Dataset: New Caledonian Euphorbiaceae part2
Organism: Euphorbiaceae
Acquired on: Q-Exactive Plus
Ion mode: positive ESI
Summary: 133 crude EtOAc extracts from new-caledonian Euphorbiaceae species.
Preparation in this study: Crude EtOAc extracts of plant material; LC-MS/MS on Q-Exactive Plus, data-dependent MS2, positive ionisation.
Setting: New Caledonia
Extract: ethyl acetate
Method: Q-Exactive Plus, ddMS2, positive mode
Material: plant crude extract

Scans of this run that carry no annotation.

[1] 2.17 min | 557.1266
63.901 309 / 63.905 125
101.871 20 / 105.970 21
181.049 37 / 215.031 999
216.034 33 / 217.951 21
265.042 22 / 365.083 125
430.330 22 / 557.122 44

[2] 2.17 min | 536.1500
81.034 33 / 109.029 29
140.047 39 / 155.070 58
181.049 999 / 182.053 140
193.049 269 / 194.053 48

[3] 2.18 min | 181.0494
55.018 12 / 61.011 14
65.039 114 / 67.055 52
69.034 15 / 79.055 12
82.042 38 / 84.960 19
85.029 83 / 93.034 51
95.049 26 / 97.065 54
108.020 14 / 110.036 68
111.044 24 / 125.060 56
136.952 8 / 138.031 43
142.026 43 / 152.951 12
153.055 160 / 154.059 7
157.011 21 / 166.026 8
171.065 149 / 172.068 11
174.985 23 / 181.049 999

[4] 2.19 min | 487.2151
63.937 44 / 114.092 11
275.073 12 / 335.094 221
336.099 18 / 355.172 43
487.215 999

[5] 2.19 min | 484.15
64.077 58 / 64.081 22
81.034 41 / 85.029 26
109.029 21 / 114.092 23
140.047 28 / 141.055 103
155.070 40 / 181.049 999
182.053 192

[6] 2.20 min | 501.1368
114.091 41 / 140.995 23
181.049 45 / 197.847 32
486.110 33 / 493.909 27
501.136 999

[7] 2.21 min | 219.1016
129.070 138 / 131.049 33
131.085 320 / 134.956 49
137.059 24 / 141.070 150
143.085 23 / 144.057 22
150.951 34 / 157.011 33
157.065 190 / 158.073 82
159.006 68 / 159.080 309
160.051 29 / 160.084 26
161.096 46 / 163.075 23
169.064 127 / 170.072 54
173.096 23 / 174.067 483
175.075 145 / 186.067 135
188.083 28 / 189.091 999
190.094 97 / 191.107 71
192.962 44 / 201.091 411
202.094 40 / 219.101 429

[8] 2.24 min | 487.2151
114.092 28 / 275.073 15
317.083 6 / 335.094 225
336.098 15 / 355.172 35
487.215 999

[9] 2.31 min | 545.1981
114.092 174 / 146.910 35
181.049 217 / 194.183 34
203.052 71 / 242.223 31
266.211 34 / 339.031 53
354.054 156 / 385.072 153
545.198 999

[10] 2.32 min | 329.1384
55.019 387 / 73.029 470
79.055 390 / 81.034 919
91.055 277 / 93.070 562
95.049 434 / 105.070 324
107.049 638 / 107.086 340
119.086 424 / 121.029 349
121.065 999 / 131.086 424
143.085 523 / 145.065 879
145.101 452 / 147.080 364
155.085 283 / 156.093 297
157.101 512 / 159.080 500
167.085 281 / 169.101 320
171.117 530 / 173.096 309
181.101 849 / 183.117 666
185.096 561 / 195.117 282
197.096 432 / 199.112 746
200.119 409 / 201.127 456
237.127 384 / 329.138 757

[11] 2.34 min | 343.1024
69.034 51 / 81.034 195
85.029 64 / 99.045 23
109.029 80 / 123.044 30
140.047 102 / 155.070 64
181.049 999 / 182.053 53
199.060 20

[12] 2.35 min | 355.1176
55.019 184 / 69.034 61
71.013 364 / 81.034 124
83.013 89 / 114.092 66
121.029 105 / 129.018 122
131.086 160 / 133.065 223
143.085 68 / 145.065 88
157.101 70 / 159.080 354
169.101 76 / 171.116 97
181.101 126 / 183.080 68
185.096 79 / 187.075 411
195.081 58 / 197.096 127
199.112 311 / 209.096 168
211.076 62 / 212.083 133
213.090 75 / 225.091 141
227.106 481 / 233.081 999
234.085 69 / 235.111 72
239.106 93 / 261.075 232
263.106 54 / 355.117 130

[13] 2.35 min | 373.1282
55.018 201 / 81.034 320
95.013 216 / 114.092 242
119.086 368 / 129.018 213
131.086 311 / 133.065 270
143.085 177 / 145.065 204
157.101 376 / 159.080 500
159.117 258 / 171.117 107
181.101 267 / 183.117 229
185.096 336 / 187.076 355
197.096 243 / 199.112 443
209.096 219 / 211.111 172
215.070 525 / 221.132 204
225.885 202 / 227.107 774
233.080 518 / 249.127 189
261.076 783 / 267.138 320
279.085 320 / 294.955 481
295.133 185 / 327.122 174
337.108 176 / 355.117 999

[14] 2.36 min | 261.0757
63.962 36 / 71.013 999
117.070 36 / 129.070 24
131.049 41 / 131.086 82
133.065 367 / 145.065 32
147.044 24 / 159.080 45
161.060 33 / 162.068 32
187.075 30 / 233.081 738
234.084 60 / 261.076 32

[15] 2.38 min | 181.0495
53.039 5 / 55.019 6
61.011 19 / 65.039 128
67.055 56 / 69.034 21
79.022 5 / 79.055 6
82.042 38 / 84.960 27
85.029 90 / 93.034 49
95.050 24 / 97.065 45
99.044 5 / 105.045 5
108.021 15 / 110.037 66
111.045 28 / 121.101 6
125.060 54 / 136.952 5
138.031 41 / 142.026 42
152.951 7 / 153.055 155
156.974 5 / 157.011 40
159.007 7 / 166.026 7
171.065 165 / 174.985 46
181.049 999

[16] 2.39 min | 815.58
64.185 35 / 64.188 27
815.581 999

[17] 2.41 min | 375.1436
67.055 47 / 81.034 999
81.070 31 / 91.054 29
93.070 63 / 95.050 271
105.070 69 / 107.086 136
111.044 41 / 119.086 65
121.029 57 / 121.065 52
131.086 57 / 133.065 41
133.101 58 / 135.080 94
137.060 28 / 143.086 67
145.065 36 / 145.101 278
147.080 67 / 155.086 31
157.101 27 / 159.080 43
161.096 90 / 163.112 87
171.080 42 / 173.096 117
189.091 51 / 191.107 50
199.111 39 / 207.100 42
217.086 36 / 235.096 48
263.091 213 / 329.139 38

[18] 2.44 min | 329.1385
55.019 202 / 73.029 192
81.034 999 / 93.070 166
95.050 263 / 98.976 246
105.070 205 / 107.050 199
119.086 205 / 121.029 165
121.065 275 / 131.086 342
143.086 225 / 145.065 488
145.101 257 / 147.081 270
157.101 278 / 159.081 388
171.081 227 / 171.117 178
173.096 232 / 181.101 356
183.117 672 / 185.097 238
195.117 189 / 197.096 220
199.112 378 / 201.127 276
219.018 212 / 219.118 200
223.112 201 / 237.128 289
265.123 207 / 283.132 211
311.127 346 / 329.139 826

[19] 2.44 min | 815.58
64.494 45 / 815.583 999

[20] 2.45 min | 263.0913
69.034 75 / 71.013 102
79.055 58 / 81.071 52
91.055 104 / 93.070 146
95.050 191 / 95.086 54
105.070 198 / 107.086 520
109.065 45 / 109.102 91
117.070 118 / 119.049 46
119.086 275 / 121.065 125
128.062 49 / 131.086 88
133.065 52 / 133.101 331
135.081 999 / 136.084 48
137.096 105 / 143.086 296
145.101 141 / 147.081 196
149.096 82 / 161.096 287
165.054 51 / 165.091 77
171.081 74 / 179.107 65
189.091 264 / 207.101 80
217.086 75 / 263.091 900

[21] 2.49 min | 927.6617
64.379 12 / 927.661 999

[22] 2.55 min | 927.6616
64.436 22 / 64.440 19
927.661 999

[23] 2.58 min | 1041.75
1040.745 826 / 1041.748 999

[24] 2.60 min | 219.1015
65.947 23 / 95.086 25
105.070 26 / 109.101 24
129.070 130 / 131.049 26
131.086 264 / 134.956 66
137.060 31 / 141.070 190
145.101 25 / 150.951 44
152.966 23 / 157.011 52
157.065 171 / 158.073 68
159.006 87 / 159.080 278
159.116 36 / 160.084 26
161.096 36 / 169.064 133
170.072 50 / 173.096 24
174.067 448 / 175.075 127
186.067 140 / 188.083 34
189.091 999 / 190.094 90
191.070 26 / 191.106 58
192.962 51 / 201.091 385
202.094 40 / 219.101 433

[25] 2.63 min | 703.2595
81.034 31 / 96.081 24
114.091 147 / 137.060 24
140.046 36 / 155.070 25
160.838 20 / 181.049 999
182.052 28 / 199.060 31
209.165 26 / 219.101 111
228.159 30 / 341.248 21
367.035 25 / 387.409 29
527.219 24 / 551.608 22
648.653 25

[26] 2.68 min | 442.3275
96.081 44 / 113.107 35
114.091 999 / 115.076 24
115.095 42 / 132.102 42
197.164 26 / 209.165 54
226.191 23 / 227.175 84
228.159 300 / 229.162 27
245.185 103 / 340.259 48
341.242 87 / 358.269 47

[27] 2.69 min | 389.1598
64.044 64 / 64.048 77
105.070 84 / 109.029 63
114.092 179 / 119.086 81
131.086 176 / 143.086 82
145.101 120 / 157.101 326
158.109 130 / 159.117 990
160.120 76 / 163.076 55
169.101 94 / 171.117 142
173.133 311 / 185.096 999
186.100 76 / 187.112 56
193.050 55 / 203.107 926
204.110 66 / 217.123 582
218.126 45 / 219.117 78
221.133 50 / 231.102 271
237.128 117 / 243.102 51
247.112 70 / 265.122 169
283.134 75 / 293.117 101
311.129 71 / 339.123 47

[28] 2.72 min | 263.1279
56.965 108 / 81.070 24
93.070 21 / 105.070 26
107.086 53 / 119.086 66
131.086 201 / 135.080 30
139.007 30 / 143.085 57
145.101 134 / 147.117 21
157.101 290 / 158.109 148
159.117 422 / 163.075 27
169.101 31 / 173.132 275
175.112 29 / 182.996 63
185.096 999 / 186.100 87
201.007 61 / 203.107 200
203.931 22 / 217.122 548
218.126 74 / 231.102 280
263.127 24

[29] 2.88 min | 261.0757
71.013 999 / 117.070 37
131.049 40 / 131.086 74
133.065 368 / 144.057 21
145.065 30 / 147.044 29
159.080 45 / 161.060 38
162.067 40 / 187.075 28
233.081 741 / 234.084 57
261.074 27

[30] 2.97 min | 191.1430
61.011 111 / 67.055 65
69.070 67 / 71.050 156
79.021 64 / 79.054 38
81.070 100 / 83.086 35
93.070 78 / 95.049 92
95.086 148 / 97.065 70
105.070 147 / 105.963 171
107.086 412 / 109.065 134
109.101 558 / 119.085 36
121.065 89 / 121.101 343
123.081 122 / 131.085 314
133.101 274 / 135.080 469
135.117 73 / 145.101 147
146.946 72 / 147.117 163
149.096 114 / 149.132 123
150.951 140 / 158.109 37
163.027 68 / 163.148 35
173.132 534 / 191.143 999

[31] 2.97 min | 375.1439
67.055 52 / 79.055 36
81.034 999 / 81.070 34
93.070 53 / 95.049 282
105.070 61 / 107.086 141
111.044 46 / 117.070 33
119.086 62 / 121.028 50
121.065 55 / 121.101 39
131.085 56 / 133.065 36
133.101 58 / 135.080 107
143.085 68 / 145.065 43
145.101 247 / 147.080 63
159.080 40 / 161.096 77
163.111 90 / 171.080 41
173.096 128 / 183.116 37
189.091 55 / 191.106 47
199.111 43 / 207.102 40
217.085 35 / 235.095 44
263.091 210 / 329.137 43

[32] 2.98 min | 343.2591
98.097 120 / 113.108 26
114.092 999 / 115.095 32
132.102 81 / 181.049 124
211.180 26 / 227.174 46
228.159 204 / 245.186 71

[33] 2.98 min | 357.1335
69.034 83 / 81.034 999
93.034 174 / 93.070 82
95.013 136 / 95.050 103
121.029 161 / 121.065 111
133.065 165 / 143.086 82
145.065 140 / 145.101 89
159.081 82 / 161.059 84
169.101 78 / 171.080 78
181.101 98 / 183.116 97
185.096 77 / 197.096 109
199.112 102 / 209.096 89
211.112 121 / 223.111 99
237.127 136 / 243.101 121
247.112 127 / 249.128 94
265.122 198 / 267.138 201
282.124 187 / 293.117 140
295.133 95 / 311.128 183
339.122 145 / 357.133 533

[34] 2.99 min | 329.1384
55.019 184 / 81.034 999
93.070 158 / 95.050 225
105.070 182 / 107.049 169
119.086 199 / 121.065 316
131.086 376 / 133.065 153
143.086 239 / 145.065 497
145.101 218 / 147.080 280
155.086 169 / 157.101 256
159.080 410 / 171.080 245
171.117 183 / 173.096 196
181.101 344 / 183.117 756
185.096 238 / 195.117 201
197.096 259 / 199.112 402
200.119 152 / 201.127 264
209.133 155 / 219.118 152
223.111 214 / 237.127 292
265.122 230 / 283.133 237
311.128 324 / 329.138 910

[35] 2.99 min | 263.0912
69.034 60 / 71.013 108
79.055 59 / 81.070 61
91.055 100 / 93.070 148
95.050 155 / 95.086 53
105.070 210 / 107.086 512
109.065 52 / 109.101 86
117.070 103 / 119.086 265
121.065 116 / 128.062 56
131.086 72 / 133.065 49
133.101 296 / 135.080 999
136.084 62 / 137.096 119
143.086 270 / 145.101 139
147.080 195 / 149.096 77
161.096 314 / 165.055 44
165.091 68 / 171.080 81
179.107 80 / 189.091 261
207.102 71 / 217.086 70
235.096 51 / 263.091 918

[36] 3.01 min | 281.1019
55.019 94 / 91.055 125
93.071 139 / 105.070 344
107.086 308 / 111.045 83
117.070 172 / 119.086 333
121.102 161 / 129.070 106
131.086 383 / 133.065 94
133.102 360 / 135.081 164
142.078 144 / 143.086 615
145.065 92 / 145.101 999
147.081 271 / 149.096 83
155.086 186 / 158.073 90
159.081 102 / 161.096 557
163.112 156 / 171.081 441
173.097 394 / 175.076 87
189.091 455 / 191.107 86
199.076 171 / 207.101 118
217.086 275 / 235.097 154
263.092 236 / 267.102 201

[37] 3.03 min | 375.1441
67.055 20 / 81.034 999
93.070 65 / 95.049 255
105.070 63 / 107.086 129
111.044 46 / 119.086 55
121.028 60 / 121.065 45
131.086 66 / 133.101 53
135.080 101 / 143.085 65
145.101 252 / 147.080 60
149.096 24 / 155.085 43
159.080 49 / 161.096 51
163.112 92 / 173.096 105
183.117 24 / 189.091 64
191.107 60 / 219.100 24
235.096 63 / 263.091 244
329.136 57

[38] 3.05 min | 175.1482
55.055 40 / 61.011 20
67.055 17 / 69.070 77
81.070 480 / 83.086 22
91.055 51 / 93.070 76
95.086 199 / 105.070 272
106.073 19 / 106.992 34
107.086 137 / 119.086 537
120.089 22 / 125.003 39
131.085 24 / 133.101 502
133.929 18 / 134.096 38
134.105 20 / 134.955 30
147.117 114 / 150.951 20
152.965 17 / 160.052 17
160.124 18 / 173.132 19
175.148 999

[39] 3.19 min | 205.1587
63.883 70 / 63.886 32
81.070 84 / 84.960 34
91.054 29 / 93.070 65
95.086 120 / 97.065 35
105.070 103 / 107.086 67
109.065 10 / 109.101 40
111.081 64 / 113.964 9
117.070 19 / 119.086 40
121.065 9 / 121.101 45
123.080 23 / 131.086 90
133.101 41 / 135.080 20
135.117 18 / 145.065 22
145.101 107 / 147.117 52
149.096 186 / 159.080 32
159.117 429 / 160.120 37
161.132 44 / 163.112 37
182.914 12 / 187.148 202
188.151 11 / 205.158 999

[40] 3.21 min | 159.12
55.935 827 / 70.958 48
72.938 132 / 73.945 66
76.933 64 / 78.997 66
88.969 140 / 89.940 54
90.948 192 / 94.944 20
97.008 100 / 105.935 43
106.992 230 / 107.951 154
107.995 23 / 108.958 21
113.964 70 / 114.972 110
117.935 84 / 117.960 191
125.003 229 / 125.961 85
126.006 27 / 128.951 999
129.953 22 / 131.085 52
131.974 21 / 135.945 497
135.969 34 / 144.093 23
146.961 288 / 153.956 169
159.117 266
